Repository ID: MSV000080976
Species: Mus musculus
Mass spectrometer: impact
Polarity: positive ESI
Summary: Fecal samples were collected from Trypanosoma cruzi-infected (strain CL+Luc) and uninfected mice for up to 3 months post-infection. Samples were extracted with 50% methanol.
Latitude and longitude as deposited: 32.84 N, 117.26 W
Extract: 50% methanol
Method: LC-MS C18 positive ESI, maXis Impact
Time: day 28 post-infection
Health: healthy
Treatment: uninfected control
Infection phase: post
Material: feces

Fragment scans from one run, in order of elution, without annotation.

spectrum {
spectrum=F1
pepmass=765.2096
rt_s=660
# mass rel_int
716.4910 999
716.8200 815
701.8149 707
438.2908 647
584.3864 608
716.1595 593
701.4830 589
439.2815 584
157.1245 571
467.3010 564
745.5001 552
186.1286 506
702.1585 496
468.3063 465
402.2608 457
380.2464 438
409.2787 418
497.3185 416
}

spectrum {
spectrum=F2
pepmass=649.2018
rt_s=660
# mass rel_int
647.4313 999
216.9249 468
645.6873 373
117.0973 362
417.2701 314
505.3149 308
177.1190 255
80.9508 252
489.3340 228
639.3911 225
}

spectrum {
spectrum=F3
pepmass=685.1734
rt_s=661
# mass rel_int
682.4622 999
682.1320 718
682.7996 535
682.2026 366
682.7117 309
681.9548 303
683.1325 230
467.3105 208
667.4564 199
409.2697 198
438.2892 197
389.2516 194
679.4574 191
447.2931 174
505.3354 174
563.3776 168
621.4200 166
525.3529 166
}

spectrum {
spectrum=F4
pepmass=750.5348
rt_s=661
# mass rel_int
702.1500 999
701.4841 923
701.8141 814
446.2864 514
731.1653 497
730.8293 489
702.4752 404
686.7997 370
687.1468 346
417.2678 285
389.2468 283
475.3116 266
687.4739 260
665.4448 255
746.8422 229
424.2760 225
525.3530 221
533.3518 221
}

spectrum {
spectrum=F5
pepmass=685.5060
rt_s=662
# mass rel_int
682.4639 999
682.8002 430
682.1344 428
447.2961 403
563.3785 382
682.2047 345
438.2890 341
679.4628 334
621.4180 319
389.2531 303
467.3098 300
409.2665 298
496.3311 297
505.3373 282
681.9487 274
683.1367 264
682.7018 226
467.8143 224
}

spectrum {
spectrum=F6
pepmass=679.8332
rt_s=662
# mass rel_int
409.2694 999
467.3102 978
438.2899 961
447.2943 707
496.3316 707
525.3526 634
380.2488 633
389.2534 518
351.2270 517
409.7725 482
496.8336 408
117.0937 395
438.7915 394
467.8123 384
175.1355 372
505.3348 341
525.8550 297
313.2005 285
}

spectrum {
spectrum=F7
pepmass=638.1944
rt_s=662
# mass rel_int
635.4357 999
598.4052 420
395.2484 395
518.3420 395
438.2874 369
634.4048 361
216.9242 348
634.9249 319
}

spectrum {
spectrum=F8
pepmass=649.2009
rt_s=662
# mass rel_int
647.4330 999
438.2897 824
525.3483 763
562.3629 574
611.3488 547
115.0770 527
409.2597 527
518.8429 513
}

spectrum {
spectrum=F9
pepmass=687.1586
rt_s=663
# mass rel_int
447.2913 999
467.3081 944
685.4559 892
409.2667 888
679.4600 876
438.2879 783
389.2515 704
505.3342 691
496.3298 688
621.4157 686
525.3529 670
563.3762 559
117.0944 533
467.8111 447
}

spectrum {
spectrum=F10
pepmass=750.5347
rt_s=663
# mass rel_int
701.8134 999
701.4801 674
702.1551 621
687.1354 574
686.8044 524
409.2639 500
737.5009 416
446.2875 409
447.2896 375
533.8530 367
702.4819 341
496.3282 335
117.0955 316
389.2531 307
621.4162 307
533.3516 298
99.0842 297
563.3796 295
}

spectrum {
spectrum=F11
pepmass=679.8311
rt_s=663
# mass rel_int
438.2892 999
467.3103 955
409.2689 856
496.3314 683
389.2505 635
447.2926 591
525.3507 584
380.2477 563
438.7917 534
505.3334 409
409.7699 361
496.8322 334
351.2269 331
371.2401 319
175.1354 317
467.8085 312
117.0939 295
525.8563 284
}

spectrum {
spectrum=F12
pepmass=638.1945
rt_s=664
# mass rel_int
635.4015 999
438.2820 939
635.4323 909
170.0324 899
511.3372 839
634.4196 819
621.4175 799
}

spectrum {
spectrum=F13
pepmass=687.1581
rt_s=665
# mass rel_int
685.4535 999
679.4583 657
438.2889 651
409.2679 591
447.2921 587
467.3096 554
496.3322 517
621.4176 516
389.2530 492
505.3324 434
563.3756 422
380.2471 420
525.3491 359
438.7897 353
}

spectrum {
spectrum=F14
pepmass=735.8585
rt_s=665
# mass rel_int
687.1365 999
687.4712 854
686.8011 604
716.1472 334
716.4797 320
687.8091 291
453.2927 271
716.8287 265
117.0944 220
688.1393 210
540.3562 204
482.3152 198
157.1263 192
467.3054 185
733.1754 175
511.3384 164
175.1358 159
717.1637 153
}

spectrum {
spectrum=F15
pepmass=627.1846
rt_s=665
# mass rel_int
624.9512 999
624.4510 704
625.4427 515
541.3369 484
}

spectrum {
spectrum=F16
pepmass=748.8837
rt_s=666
# mass rel_int
745.8387 999
745.5042 859
701.8149 851
687.1427 840
745.1663 717
746.1723 553
409.2679 534
447.2895 514
504.3225 500
505.3357 455
467.3130 434
475.3044 413
388.2403 404
702.1498 398
679.4640 394
438.2900 388
389.2505 385
686.8010 375
}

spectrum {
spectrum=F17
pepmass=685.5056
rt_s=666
# mass rel_int
679.4604 999
438.2880 997
505.3325 903
467.3077 888
389.2522 847
447.2928 827
409.2681 713
380.2472 676
563.3774 656
496.3298 654
525.3511 631
621.4171 613
496.8300 511
682.4586 438
438.7892 436
117.0939 402
680.4636 381
409.7688 380
}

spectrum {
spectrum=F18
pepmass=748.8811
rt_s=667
# mass rel_int
687.1359 999
745.8331 984
745.1667 862
745.5026 723
701.8122 705
701.4808 609
446.2863 600
504.3255 584
686.8000 583
702.1489 478
687.4678 461
746.1672 437
563.3774 402
475.3051 386
621.4238 375
533.3533 371
438.2876 361
133.0877 359
}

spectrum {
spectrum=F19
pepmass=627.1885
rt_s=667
# mass rel_int
625.4449 999
226.9507 979
625.4100 671
624.4369 657
624.9565 631
624.0870 519
}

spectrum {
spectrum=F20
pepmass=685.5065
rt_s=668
# mass rel_int
438.2874 999
447.2919 972
409.2686 887
621.4176 867
389.2519 806
467.3090 772
505.3324 763
679.4559 728
563.3745 716
496.3294 581
380.2448 562
525.3547 533
438.7877 510
467.8101 485
680.4591 445
496.8345 408
117.0944 400
313.1989 355
}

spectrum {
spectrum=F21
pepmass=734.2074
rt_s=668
# mass rel_int
687.1376 999
686.8020 762
687.4748 463
731.1580 351
424.2726 263
687.8084 252
482.3150 243
395.2531 187
453.2947 183
233.1765 165
679.4650 158
511.3294 155
731.8329 154
731.4857 151
447.2911 150
709.4730 143
409.2670 142
730.8347 132
}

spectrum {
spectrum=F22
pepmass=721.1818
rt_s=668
# mass rel_int
701.8129 999
701.4772 945
702.1454 571
718.7171 241
718.4756 194
132.1048 177
702.4820 158
718.9680 145
702.8156 141
719.2386 139
703.2313 123
707.4683 121
467.3127 118
719.4838 115
717.4901 111
621.4213 110
175.1330 96
702.9760 89
}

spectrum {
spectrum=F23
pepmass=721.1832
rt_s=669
# mass rel_int
701.8139 999
701.4739 754
702.1492 638
718.7285 450
718.9716 329
718.4733 327
719.2235 220
132.1051 214
467.3146 204
447.2899 193
117.0944 165
438.2890 158
621.4163 156
157.1261 146
702.4854 133
505.3360 131
175.1344 129
679.4632 126
}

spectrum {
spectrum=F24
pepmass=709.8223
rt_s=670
# mass rel_int
687.1366 999
686.8018 883
687.4712 711
687.8071 354
706.4827 337
706.8196 249
706.1493 208
688.1409 142
707.7198 109
707.4766 108
707.1572 91
707.9709 83
688.4718 40
}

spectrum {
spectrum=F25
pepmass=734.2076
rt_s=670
# mass rel_int
686.8038 999
687.1357 667
687.4692 588
687.8074 426
505.3320 345
453.2948 318
731.1571 307
447.2920 303
511.3343 276
389.2508 271
540.3565 270
438.2906 265
424.2741 259
117.0950 257
709.4689 253
730.8209 235
477.3046 229
419.2624 225
}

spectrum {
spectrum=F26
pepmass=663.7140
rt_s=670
# mass rel_int
660.1890 999
660.6827 446
660.4411 340
661.1915 194
490.3169 171
380.2539 166
503.3235 166
226.9549 154
505.3376 152
661.4528 152
511.8270 147
659.9296 140
}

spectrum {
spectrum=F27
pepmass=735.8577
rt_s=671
# mass rel_int
687.1374 999
687.4698 912
733.2325 725
733.4853 724
732.9816 703
453.2946 604
686.7968 594
482.3156 545
380.2497 532
424.2725 520
687.8046 508
438.2870 467
733.7338 464
}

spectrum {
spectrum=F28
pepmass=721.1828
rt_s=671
# mass rel_int
701.4783 999
701.8155 865
718.7308 726
702.1492 609
467.3076 599
718.4726 592
431.2786 443
718.9750 439
460.3004 426
719.2233 393
719.4775 389
447.2926 388
496.3362 386
175.1340 382
409.2723 371
505.3347 371
132.1058 351
380.2436 339
}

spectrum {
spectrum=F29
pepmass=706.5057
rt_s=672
# mass rel_int
687.1362 999
686.8023 891
687.4706 629
687.8044 242
703.4780 189
703.2266 187
703.7251 130
702.9735 110
688.1405 77
702.8142 68
703.9709 61
438.2929 36
703.1568 33
}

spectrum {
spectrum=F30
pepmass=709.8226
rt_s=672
# mass rel_int
706.4847 999
706.8195 904
687.1371 829
686.8038 681
687.4719 543
706.1479 488
707.1510 322
687.8067 296
707.4774 223
688.1398 119
707.7123 91
707.9636 64
708.2205 59
707.8241 57
}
